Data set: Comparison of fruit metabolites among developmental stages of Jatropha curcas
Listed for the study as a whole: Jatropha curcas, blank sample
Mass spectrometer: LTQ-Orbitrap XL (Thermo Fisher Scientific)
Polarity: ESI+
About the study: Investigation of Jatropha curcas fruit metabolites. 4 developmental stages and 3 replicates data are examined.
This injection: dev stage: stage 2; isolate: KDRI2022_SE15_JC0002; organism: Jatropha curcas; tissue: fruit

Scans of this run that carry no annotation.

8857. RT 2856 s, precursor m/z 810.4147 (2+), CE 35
* 665.916 100
* 666.592 64
* 680.043 501
* 681.007 99
* 722.680 101
* 727.712 34
* 736.605 1000
* 737.552 133
* 788.061 139
* 789.003 42
* 793.140 58
* 794.032 47
* 801.681 114
* 994.402 43
* 1065.464 66
* 1066.513 50
* 1164.454 168
* 1165.510 112
* 1166.567 41
* 1221.455 67
* 1222.579 58

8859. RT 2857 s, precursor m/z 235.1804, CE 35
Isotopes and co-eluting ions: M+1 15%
* 86.066 1000
* 87.073 485
* 166.087 232

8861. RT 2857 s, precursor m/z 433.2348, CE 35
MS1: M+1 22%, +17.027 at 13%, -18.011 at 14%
* 243.205 80
* 261.246 252
* 317.350 33
* 335.278 1000
* 415.123 328

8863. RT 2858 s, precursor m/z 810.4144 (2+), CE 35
* 665.813 113
* 666.515 135
* 680.105 854
* 681.087 172
* 722.651 213
* 727.683 60
* 736.368 1000
* 737.060 925
* 737.997 66
* 788.073 255
* 789.053 64
* 793.224 103
* 794.209 74
* 801.891 189
* 994.462 76
* 1065.397 120
* 1066.429 80
* 1164.457 304
* 1165.548 200
* 1166.578 70
* 1221.500 132
* 1222.525 69

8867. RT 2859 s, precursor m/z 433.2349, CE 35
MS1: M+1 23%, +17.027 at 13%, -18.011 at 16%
* 243.162 80
* 261.236 261
* 317.320 35
* 335.266 1000
* 415.098 335

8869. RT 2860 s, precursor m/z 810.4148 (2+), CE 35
* 666.003 131
* 666.711 58
* 679.768 423
* 680.554 462
* 722.598 179
* 723.616 59
* 727.594 45
* 736.281 850
* 737.089 1000
* 788.162 219
* 789.175 63
* 792.745 51
* 793.613 97
* 801.711 199
* 802.587 50
* 1065.382 124
* 1066.467 60
* 1164.443 318
* 1165.432 148
* 1166.573 72
* 1221.558 116
* 1222.457 74

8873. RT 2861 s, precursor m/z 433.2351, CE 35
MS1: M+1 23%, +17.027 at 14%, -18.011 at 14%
* 243.194 68
* 261.262 260
* 317.310 41
* 335.277 1000
* 415.135 312

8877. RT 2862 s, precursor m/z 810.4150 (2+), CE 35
* 308.229 42
* 666.082 228
* 680.043 956
* 680.969 63
* 722.408 118
* 723.017 100
* 727.762 44
* 736.374 1000
* 737.008 710
* 787.853 165
* 788.525 136
* 793.622 74
* 801.910 593
* 994.396 79
* 995.423 41
* 1065.430 140
* 1066.368 69
* 1164.487 339
* 1165.486 184
* 1166.584 39
* 1221.511 165
* 1222.555 93

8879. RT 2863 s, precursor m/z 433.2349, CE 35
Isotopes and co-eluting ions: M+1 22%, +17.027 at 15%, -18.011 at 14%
* 243.225 76
* 261.215 263
* 317.292 38
* 335.293 1000
* 415.085 326

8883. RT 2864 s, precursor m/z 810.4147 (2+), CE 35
* 308.186 40
* 456.225 45
* 666.057 259
* 679.816 494
* 680.487 374
* 722.617 215
* 728.088 57
* 736.388 1000
* 736.990 729
* 788.140 242
* 793.143 78
* 793.994 44
* 801.785 524
* 802.512 154
* 994.393 85
* 995.386 41
* 1065.439 151
* 1066.524 51
* 1164.416 312
* 1165.513 187
* 1221.479 155
* 1222.538 105

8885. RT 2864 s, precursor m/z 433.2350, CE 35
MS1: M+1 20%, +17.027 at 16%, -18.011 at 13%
* 243.203 73
* 261.251 263
* 317.324 38
* 335.256 1000
* 415.116 307

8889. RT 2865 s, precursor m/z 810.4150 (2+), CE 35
* 665.888 94
* 666.565 75
* 680.033 585
* 680.985 71
* 722.422 130
* 723.177 85
* 736.598 1000
* 737.463 97
* 788.045 166
* 793.577 63
* 801.871 345
* 802.551 112
* 994.432 58
* 1065.480 113
* 1066.406 52
* 1164.529 191
* 1165.490 125
* 1221.515 109
* 1222.562 46

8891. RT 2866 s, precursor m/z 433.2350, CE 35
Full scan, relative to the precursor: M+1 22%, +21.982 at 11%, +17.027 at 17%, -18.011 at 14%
* 243.215 75
* 261.227 257
* 317.273 38
* 335.269 1000
* 415.057 323

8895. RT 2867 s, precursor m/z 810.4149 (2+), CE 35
* 308.183 55
* 665.887 172
* 666.507 149
* 679.766 544
* 680.492 453
* 722.616 222
* 727.759 56
* 736.384 1000
* 737.030 904
* 787.834 110
* 788.584 167
* 793.048 79
* 793.997 71
* 801.814 511
* 802.543 166
* 994.342 79
* 1065.494 150
* 1066.394 54
* 1164.475 367
* 1165.516 175
* 1221.508 161
* 1222.548 86

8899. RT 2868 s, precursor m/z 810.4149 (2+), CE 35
* 665.828 130
* 666.578 136
* 679.945 514
* 680.632 328
* 681.558 52
* 722.461 129
* 723.107 121
* 736.350 1000
* 737.084 888
* 787.838 179
* 788.558 144
* 793.202 78
* 794.122 78
* 801.766 193
* 994.439 75
* 1065.375 150
* 1066.353 83
* 1164.467 291
* 1165.495 200
* 1166.489 64
* 1221.491 121
* 1222.532 83

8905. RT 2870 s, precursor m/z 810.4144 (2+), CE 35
* 666.067 231
* 666.964 57
* 679.867 530
* 680.547 495
* 722.597 187
* 723.471 67
* 727.708 57
* 736.397 991
* 737.138 1000
* 787.761 135
* 788.431 116
* 789.081 68
* 793.148 91
* 801.794 223
* 994.375 78
* 1065.406 140
* 1066.477 68
* 1164.429 335
* 1165.478 186
* 1166.552 61
* 1221.520 149
* 1222.563 79

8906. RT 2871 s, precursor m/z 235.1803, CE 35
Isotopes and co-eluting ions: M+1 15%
* 86.041 1000
* 87.126 55

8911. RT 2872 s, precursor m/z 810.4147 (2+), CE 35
* 456.190 31
* 666.095 149
* 679.801 282
* 680.524 310
* 722.674 129
* 728.171 32
* 736.610 1000
* 737.548 164
* 787.904 103
* 788.600 68
* 793.184 53
* 794.052 32
* 801.843 125
* 994.426 46
* 1065.426 79
* 1066.438 55
* 1164.527 203
* 1165.539 105
* 1166.525 37
* 1221.562 76
* 1222.475 60

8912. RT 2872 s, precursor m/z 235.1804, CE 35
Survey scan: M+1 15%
* 86.008 1000
* 87.063 67

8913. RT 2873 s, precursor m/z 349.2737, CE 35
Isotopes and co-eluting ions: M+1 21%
* 109.081 33
* 121.160 37
* 123.127 114
* 135.115 32
* 147.164 41
* 149.156 67
* 159.082 56
* 165.195 31
* 167.142 32
* 179.141 474
* 213.177 31
* 233.221 50
* 261.245 58
* 263.253 74
* 275.236 61
* 281.274 141
* 289.262 207
* 293.224 1000
* 303.292 103
* 307.283 50
* 313.211 39
* 331.235 780

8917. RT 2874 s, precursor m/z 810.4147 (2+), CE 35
* 666.130 129
* 680.009 597
* 681.024 125
* 722.422 91
* 723.050 97
* 727.698 36
* 736.593 1000
* 737.412 173
* 738.045 42
* 788.066 173
* 789.066 41
* 793.572 71
* 801.877 157
* 994.382 35
* 995.402 32
* 1065.472 94
* 1066.384 36
* 1164.481 212
* 1165.524 121
* 1166.437 36
* 1221.562 83
* 1222.627 49

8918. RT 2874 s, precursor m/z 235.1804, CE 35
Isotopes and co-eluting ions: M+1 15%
* 86.022 1000
* 87.041 58

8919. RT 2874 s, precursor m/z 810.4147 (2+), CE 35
* 666.138 134
* 680.213 593
* 681.044 109
* 722.750 151
* 723.427 36
* 727.910 40
* 736.676 1000
* 737.490 355
* 788.248 145
* 789.012 79
* 792.969 39
* 793.814 37
* 801.868 306
* 802.482 466
* 995.321 40
* 1065.367 79
* 1066.482 75
* 1164.426 165
* 1165.471 183
* 1166.526 64
* 1221.480 64
* 1222.500 91

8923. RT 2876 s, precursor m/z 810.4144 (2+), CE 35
* 308.251 50
* 666.102 228
* 666.999 66
* 679.835 469
* 680.511 561
* 722.610 209
* 723.481 50
* 736.353 1000
* 737.062 885
* 737.999 60
* 787.874 123
* 788.587 177
* 793.281 92
* 801.959 207
* 994.372 76
* 1065.434 142
* 1066.463 63
* 1164.524 316
* 1165.508 180
* 1166.485 71
* 1221.539 133
* 1222.472 103

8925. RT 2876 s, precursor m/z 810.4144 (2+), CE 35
* 665.889 87
* 666.585 146
* 680.162 670
* 680.997 199
* 722.349 71
* 723.221 190
* 736.426 467
* 737.039 1000
* 738.060 56
* 788.230 173
* 788.938 77
* 793.607 90
* 802.123 727
* 803.011 89
* 994.288 39
* 1065.454 82
* 1066.398 110
* 1164.416 196
* 1165.508 248
* 1166.463 91
* 1221.550 63
* 1222.576 106

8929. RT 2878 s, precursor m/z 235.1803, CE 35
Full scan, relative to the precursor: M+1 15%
* 86.047 1000
* 87.043 65

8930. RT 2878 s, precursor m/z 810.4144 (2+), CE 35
* 665.847 87
* 666.619 155
* 679.813 235
* 680.503 614
* 723.001 229
* 736.335 477
* 737.065 1000
* 787.845 62
* 788.573 188
* 793.500 69
* 801.813 342
* 802.476 430
* 994.580 48
* 995.480 36
* 1065.452 75
* 1066.520 93
* 1164.487 181
* 1165.516 228
* 1166.449 75
* 1221.470 92
* 1222.479 100
* 1223.500 37

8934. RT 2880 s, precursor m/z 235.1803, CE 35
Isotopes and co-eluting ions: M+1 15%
* 86.058 1000
* 87.098 57

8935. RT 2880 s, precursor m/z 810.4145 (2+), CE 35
* 666.150 161
* 679.807 272
* 680.562 391
* 722.365 74
* 723.101 96
* 736.638 1000
* 737.410 176
* 788.150 151
* 789.077 46
* 793.212 52
* 801.798 375
* 802.501 214
* 994.403 42
* 1065.480 87
* 1066.482 65
* 1164.424 194
* 1165.485 153
* 1166.545 46
* 1221.494 77
* 1222.517 78

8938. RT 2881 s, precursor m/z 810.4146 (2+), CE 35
* 666.059 162
* 679.808 331
* 680.559 316
* 681.464 34
* 722.342 88
* 723.140 96
* 727.889 39
* 736.577 1000
* 737.533 235
* 787.820 103
* 788.569 75
* 793.376 46
* 794.148 34
* 801.789 148
* 994.380 53
* 1065.465 84
* 1066.418 48
* 1164.417 189
* 1165.482 125
* 1166.566 37
* 1221.559 82
* 1222.536 65

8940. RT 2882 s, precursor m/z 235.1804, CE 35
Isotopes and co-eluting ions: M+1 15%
* 86.045 1000
* 87.058 62

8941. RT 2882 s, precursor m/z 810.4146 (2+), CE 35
* 308.168 32
* 665.799 63
* 666.532 126
* 680.157 586
* 681.018 110
* 722.409 52
* 723.059 126
* 736.701 1000
* 737.503 228
* 788.210 152
* 788.971 53
* 793.625 50
* 801.796 306
* 802.499 331
* 994.389 41
* 1065.429 71
* 1066.420 71
* 1164.480 181
* 1165.505 174
* 1166.551 49
* 1221.510 76
* 1222.583 86

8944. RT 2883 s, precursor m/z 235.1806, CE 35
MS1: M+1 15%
* 86.011 1000
* 87.039 53

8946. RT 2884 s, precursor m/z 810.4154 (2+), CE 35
* 666.220 115
* 666.966 57
* 680.317 542
* 680.982 140
* 681.620 31
* 722.881 102
* 723.537 58
* 736.842 1000
* 737.628 299
* 788.529 182
* 794.224 63
* 801.858 59
* 802.480 567
* 995.347 42
* 1065.509 62
* 1066.546 73
* 1164.419 106
* 1165.543 205
* 1166.531 92
* 1221.567 35
* 1222.526 117
* 1223.629 35

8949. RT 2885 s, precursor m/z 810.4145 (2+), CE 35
* 666.083 125
* 666.828 33
* 679.852 277
* 680.489 300
* 722.565 122
* 723.578 38
* 727.776 38
* 736.595 1000
* 737.597 165
* 788.093 151
* 792.837 31
* 793.723 60
* 801.413 47
* 802.023 122
* 994.517 36
* 1065.447 90
* 1066.494 39
* 1164.484 190
* 1165.522 111
* 1166.471 45
* 1221.547 80
* 1222.516 49

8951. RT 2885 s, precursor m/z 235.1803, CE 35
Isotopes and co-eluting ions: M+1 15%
* 86.055 1000
* 87.040 58

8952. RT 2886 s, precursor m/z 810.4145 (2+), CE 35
* 665.872 91
* 666.596 109
* 679.875 391
* 680.586 450
* 722.683 157
* 727.952 45
* 736.315 596
* 737.061 1000
* 787.808 60
* 788.561 173
* 793.185 43
* 793.968 51
* 801.907 584
* 802.572 284
* 994.467 57
* 1065.396 115
* 1066.441 86
* 1164.522 232
* 1165.490 190
* 1166.533 58
* 1221.506 106
* 1222.522 93

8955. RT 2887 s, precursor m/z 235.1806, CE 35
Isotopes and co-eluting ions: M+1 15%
* 86.077 1000
* 87.086 71

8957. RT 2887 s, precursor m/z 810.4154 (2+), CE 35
* 665.876 78
* 666.553 132
* 680.155 714
* 681.059 101
* 722.674 161
* 723.592 40
* 736.353 486
* 737.053 1000
* 788.241 184
* 789.027 49
* 793.257 50
* 794.019 40
* 801.881 409
* 802.490 328
* 994.457 51
* 1065.393 98
* 1066.448 75
* 1164.424 204
* 1165.479 230
* 1166.495 60
* 1221.503 95
* 1222.495 102

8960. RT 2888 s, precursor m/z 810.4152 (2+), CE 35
* 665.923 120
* 666.528 72
* 679.863 439
* 680.567 371
* 722.407 113
* 723.183 98
* 736.467 1000
* 737.126 667
* 738.081 51
* 788.144 219
* 789.072 42
* 793.683 87
* 802.004 168
* 994.433 58
* 995.436 48
* 1065.508 114
* 1066.470 66
* 1164.532 262
* 1165.531 164
* 1166.513 51
* 1221.540 113
* 1222.616 82

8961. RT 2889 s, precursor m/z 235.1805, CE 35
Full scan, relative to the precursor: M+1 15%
* 86.034 1000
* 87.097 53

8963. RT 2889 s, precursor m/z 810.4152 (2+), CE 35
* 666.216 172
* 679.683 78
* 680.339 798
* 722.363 62
* 723.221 203
* 736.479 620
* 737.097 1000
* 738.134 62
* 787.866 56
* 788.561 187
* 793.832 51
* 801.511 59
* 802.194 702
* 802.964 86
* 995.468 53
* 1065.461 78
* 1066.417 94
* 1164.533 199
* 1165.497 227
* 1166.479 82
* 1221.493 94
* 1222.524 102

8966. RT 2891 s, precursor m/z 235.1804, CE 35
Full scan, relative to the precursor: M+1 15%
* 86.039 1000
* 87.086 55

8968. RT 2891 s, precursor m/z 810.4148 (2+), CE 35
* 666.285 128
* 666.987 32
* 680.163 550
* 681.016 143
* 722.843 134
* 723.602 35
* 736.769 1000
* 737.572 214
* 788.233 160
* 789.056 63
* 793.996 71
* 801.843 216
* 802.490 441
* 994.348 32
* 995.434 39
* 1065.408 76
* 1066.439 92
* 1164.482 111
* 1165.491 209
* 1166.529 70
* 1221.507 67
* 1222.520 93

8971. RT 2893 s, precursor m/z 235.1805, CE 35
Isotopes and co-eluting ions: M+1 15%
* 86.048 1000
* 87.108 56

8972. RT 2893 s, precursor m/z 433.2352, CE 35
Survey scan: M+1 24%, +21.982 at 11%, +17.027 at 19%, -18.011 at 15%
* 243.220 80
* 261.230 241
* 317.314 34
* 335.277 1000
* 415.072 385

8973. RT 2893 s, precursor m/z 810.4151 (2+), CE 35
* 308.240 30
* 666.088 149
* 667.062 38
* 679.806 230
* 680.520 373
* 722.714 123
* 728.011 44
* 736.658 1000
* 737.514 188
* 788.153 159
* 788.991 50
* 793.570 61
* 801.835 325
* 802.528 268
* 994.410 34
* 1065.444 79
* 1066.469 61
* 1164.453 174
* 1165.521 164
* 1166.566 44
* 1221.501 66
* 1222.544 66

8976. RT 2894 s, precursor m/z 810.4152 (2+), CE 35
* 665.830 124
* 666.577 140
* 680.100 841
* 681.178 142
* 722.580 201
* 723.649 51
* 727.645 61
* 736.364 931
* 737.127 1000
* 787.956 140
* 788.587 103
* 793.084 84
* 794.093 62
* 802.022 157
* 994.385 67
* 1065.504 115
* 1066.460 71
* 1164.494 326
* 1165.483 180
* 1166.521 76
* 1221.474 116
* 1222.596 88

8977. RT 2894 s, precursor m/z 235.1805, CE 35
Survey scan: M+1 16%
* 86.057 1000
* 87.093 70

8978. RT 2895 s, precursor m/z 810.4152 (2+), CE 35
* 666.078 180
* 680.094 759
* 680.963 172
* 722.693 206
* 723.617 55
* 728.537 54
* 736.364 977
* 737.077 1000
* 738.077 70
* 787.882 172
* 788.575 152
* 793.117 72
* 794.022 73
* 801.949 456
* 994.343 76
* 1065.453 121
* 1066.492 73
* 1164.464 308
* 1165.513 213
* 1166.556 61
* 1221.513 116
* 1222.600 92

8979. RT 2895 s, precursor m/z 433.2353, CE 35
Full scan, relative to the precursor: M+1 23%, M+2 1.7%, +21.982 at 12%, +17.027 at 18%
* 243.300 77
* 261.230 274
* 317.310 57
* 335.273 1000
* 415.166 361

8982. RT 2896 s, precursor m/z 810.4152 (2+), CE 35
* 666.063 116
* 680.068 542
* 680.945 102
* 722.731 144
* 727.719 34
* 736.560 1000
* 737.539 200
* 787.886 92
* 788.519 80
* 793.546 73
* 801.766 125
* 994.391 36
* 995.448 34
* 1065.409 91
* 1066.462 39
* 1164.403 167
* 1165.478 124
* 1166.524 34
* 1221.453 70
* 1222.494 57

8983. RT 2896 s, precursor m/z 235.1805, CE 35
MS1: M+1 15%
* 86.018 1000
* 87.052 74

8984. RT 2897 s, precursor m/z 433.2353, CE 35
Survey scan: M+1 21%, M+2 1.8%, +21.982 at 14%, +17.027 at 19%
* 243.204 83
* 261.260 237
* 317.303 35
* 335.250 1000
* 415.110 396
* 416.143 35

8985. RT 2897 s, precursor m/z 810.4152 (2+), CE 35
* 665.869 109
* 666.594 145
* 680.116 791
* 681.030 143
* 722.686 190
* 727.715 47
* 736.336 609
* 737.026 1000
* 787.841 80
* 788.583 189
* 793.204 73
* 794.070 56
* 801.879 610
* 802.554 265
* 994.427 58
* 1065.414 126
* 1066.396 81
* 1164.444 284
* 1165.532 203
* 1166.497 68
* 1221.488 109
* 1222.510 99

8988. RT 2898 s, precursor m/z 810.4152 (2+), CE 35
* 666.096 130
* 667.015 38
* 679.820 304
* 680.653 319
* 722.669 112
* 728.227 37
* 736.585 1000
* 737.551 230
* 788.076 145
* 793.234 78
* 794.290 34
* 801.719 131
* 994.375 39
* 995.318 31
* 1065.422 102
* 1066.483 43
* 1164.487 222
* 1165.528 125
* 1166.572 45
* 1221.559 81
* 1222.575 46

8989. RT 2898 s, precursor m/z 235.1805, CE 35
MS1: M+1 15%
* 86.045 1000
* 87.059 63

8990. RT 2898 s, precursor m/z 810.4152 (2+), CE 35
* 308.301 37
* 666.088 121
* 680.107 465
* 681.116 88
* 722.413 61
* 723.133 76
* 736.621 1000
* 737.654 207
* 787.846 94
* 788.653 91
* 793.191 51
* 794.143 44
* 801.409 44
* 802.076 274
* 994.390 47
* 1065.455 87
* 1066.554 45
* 1164.393 181
* 1165.532 122
* 1166.547 51
* 1221.470 83
* 1222.569 56

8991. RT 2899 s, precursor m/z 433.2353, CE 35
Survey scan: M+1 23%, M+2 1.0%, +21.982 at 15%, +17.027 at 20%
* 243.259 86
* 261.254 329
* 317.323 53
* 335.255 1000
* 415.085 376

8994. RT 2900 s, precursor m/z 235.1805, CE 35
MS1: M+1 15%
* 86.061 1000
* 87.045 48

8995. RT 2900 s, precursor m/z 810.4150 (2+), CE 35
* 666.143 127
* 667.187 30
* 680.077 526
* 681.172 103
* 722.341 59
* 723.111 91
* 728.181 30
* 736.609 1000
* 737.638 189
* 787.837 112
* 788.581 90
* 793.178 71
* 794.056 39
* 801.929 328
* 994.367 36
* 1065.415 89
* 1066.465 44
* 1164.470 187
* 1165.481 111
* 1166.483 38
* 1221.441 79
* 1222.562 51

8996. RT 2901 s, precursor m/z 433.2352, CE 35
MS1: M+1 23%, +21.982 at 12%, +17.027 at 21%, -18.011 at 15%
* 243.296 90
* 261.292 295
* 317.372 58
* 335.255 1000
* 415.122 403

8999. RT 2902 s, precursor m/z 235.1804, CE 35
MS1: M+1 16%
* 86.033 1000
* 87.026 56
